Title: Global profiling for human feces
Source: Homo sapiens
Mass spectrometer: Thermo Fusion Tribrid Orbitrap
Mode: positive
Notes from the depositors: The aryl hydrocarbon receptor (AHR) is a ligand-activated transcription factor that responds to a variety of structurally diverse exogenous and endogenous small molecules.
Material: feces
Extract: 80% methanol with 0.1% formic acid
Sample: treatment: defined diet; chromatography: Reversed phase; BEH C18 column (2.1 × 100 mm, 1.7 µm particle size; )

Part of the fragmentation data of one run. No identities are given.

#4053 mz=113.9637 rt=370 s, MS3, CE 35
Strong: 72.9376. Medium: 104.4302.

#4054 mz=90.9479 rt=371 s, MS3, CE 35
Strong: 72.9373.

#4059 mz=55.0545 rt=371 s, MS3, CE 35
Strong: 50.2883 50.3671 50.5411 52.3717.

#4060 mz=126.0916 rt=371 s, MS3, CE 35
Strong: 55.0544. Medium: 81.0703 94.6618 110.5648.

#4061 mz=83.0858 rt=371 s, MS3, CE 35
Strong: 55.0545. Medium: 54.1832 63.4240 64.7530.

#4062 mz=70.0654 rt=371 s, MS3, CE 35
Strong: 70.0655. Medium: 65.6287.

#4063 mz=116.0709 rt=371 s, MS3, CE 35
Strong: 70.0655. Medium: 68.4156.

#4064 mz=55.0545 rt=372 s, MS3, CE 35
Strong: 50.1234 50.1294 50.4468 50.7977 53.2455.

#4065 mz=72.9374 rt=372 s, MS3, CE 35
Strong: 55.9347 72.9376.

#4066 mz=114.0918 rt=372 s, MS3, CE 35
Strong: 53.5846 63.2658 69.9222 84.4851 85.1896.

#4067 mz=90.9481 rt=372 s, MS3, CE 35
Strong: 53.3494 56.9270 57.5188 58.4007 60.5887 63.8285 64.4356 64.7150 66.7216 66.8963 67.0848 72.5817 75.2730 76.0982 78.9506 79.1955 80.3975 80.4329 81.9623 85.2572 87.1061 89.2418 89.2535.

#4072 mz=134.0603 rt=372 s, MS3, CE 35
Strong: 106.0652 134.0602. Medium: 79.0548 105.0333 116.0504. Weak: 58.8984.

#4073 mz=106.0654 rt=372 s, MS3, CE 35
Strong: 77.0388 79.0545 95.0494 106.0652. Medium: 51.0233. Weak: 78.0350.

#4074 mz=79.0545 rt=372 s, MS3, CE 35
Strong: 77.0388 79.0545. Medium: 51.0232. Weak: 53.0388 63.0240.

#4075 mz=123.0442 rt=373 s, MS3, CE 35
Strong: 51.0232 77.0388 95.0494 105.0330 123.0441. Medium: 67.0546. Weak: 53.4274 55.0185 62.5059 65.0388 74.5608 86.9285.

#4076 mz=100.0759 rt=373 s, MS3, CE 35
Strong: 56.0498 100.0759. Medium: 55.0545 67.7620.

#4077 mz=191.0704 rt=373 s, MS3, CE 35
Strong: 93.8701 99.2210 123.0472 148.1743 178.2554 178.2957.

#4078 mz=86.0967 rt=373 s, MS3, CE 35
Strong: 52.6236 54.5277 55.2275 67.7687.

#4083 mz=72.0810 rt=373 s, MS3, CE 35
Strong: 57.0577 72.0811. Medium: 55.0548 56.0498 70.0656.

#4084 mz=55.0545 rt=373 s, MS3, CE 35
Strong: 50.0411 50.0732 50.7728 51.9246 52.3834 53.3824.

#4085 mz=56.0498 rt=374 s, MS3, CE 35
Strong: 56.0500.

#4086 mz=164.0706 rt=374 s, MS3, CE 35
Strong: 136.0760. Medium: 91.0549 95.0484 137.3009 148.1613 148.1852 158.8835.

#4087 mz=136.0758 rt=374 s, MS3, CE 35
Strong: 77.0392 91.0544 95.0496 136.0754. Medium: 81.4653.

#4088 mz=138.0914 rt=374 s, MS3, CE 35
Strong: 55.2420 123.0682 138.0913.

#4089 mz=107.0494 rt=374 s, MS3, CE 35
Strong: 54.1971 65.5788 77.0382 95.0495.

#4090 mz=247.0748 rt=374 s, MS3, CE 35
Strong: 66.9545 123.4669 133.9164 140.1924 148.1758 168.2209 178.2674 208.4765 247.0742.

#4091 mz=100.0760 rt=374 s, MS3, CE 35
Strong: 69.8393 74.1090.

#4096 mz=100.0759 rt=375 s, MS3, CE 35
Strong: 56.0496 100.0758. Medium: 55.0548 93.7683.

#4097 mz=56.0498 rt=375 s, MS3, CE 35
Strong: 56.0499.

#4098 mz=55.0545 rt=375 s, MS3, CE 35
Strong: 51.5378.
